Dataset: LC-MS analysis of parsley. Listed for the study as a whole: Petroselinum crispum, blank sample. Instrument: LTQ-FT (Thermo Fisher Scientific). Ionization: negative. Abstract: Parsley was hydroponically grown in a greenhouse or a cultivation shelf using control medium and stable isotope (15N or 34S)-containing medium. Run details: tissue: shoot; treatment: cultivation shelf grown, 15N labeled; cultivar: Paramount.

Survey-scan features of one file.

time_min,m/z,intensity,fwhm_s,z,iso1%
40.60,819.3507,9.1e4,12,1,33
40.60,739.3037,8.1e4,21,1,32
40.60,713.2879,7.1e4,21,1,35
40.60,741.3193,4.9e4,17,1,40
40.60,849.3039,4.7e4,14,1,49
40.63,339.0852,6.1e4,32,1,18
40.63,437.2030,3.8e4,16,1,16
40.63,751.1861,2.5e4,24,1,33
40.63,641.3031,2.4e4,14,1,27
40.66,647.2192,3.6e4,14,1,28
40.66,795.3296,2.3e4,29,1,57
40.66,565.2506,2.2e4,26,1,28
40.70,873.3034,5.9e4,24,1,36
40.70,631.2610,3.6e4,14,1,31
40.73,589.1773,7.7e4,25,1,32
40.73,723.1780,2.7e4,20,1,34
40.73,829.2788,2.7e4,22,1,49
40.73,368.1069,2.6e4,16,-,-
40.76,865.3347,5.2e4,19,1,37
40.76,623.1980,5.2e4,25,-,-
40.76,757.2565,4.1e4,28,1,41
40.76,419.1923,3.6e4,23,-,-
40.76,417.1768,2.8e4,21,-,-
40.76,767.1678,2.4e4,24,1,38
40.76,803.2619,2.3e4,22,1,33
40.76,885.3040,2.2e4,14,1,37
40.79,547.2400,7.1e4,19,1,27
40.79,613.2139,2.7e4,15,1,29
40.79,473.2028,2.7e4,17,-,-
40.79,523.2036,2.4e4,47,-,-
40.82,833.3449,5.1e4,13,1,48
40.82,807.3292,4.1e4,12,1,34
40.82,741.2611,3.4e4,13,1,36
40.82,487.1458,3.1e4,17,-,-
40.82,695.2191,2.6e4,19,-,-
40.82,889.3713,2.4e4,13,1,59
40.86,325.0928,3.1e4,23,-,-
40.86,549.1828,2.5e4,15,-,-
40.89,753.2611,2.8e4,14,1,50
40.92,855.3507,7.2e4,16,1,39
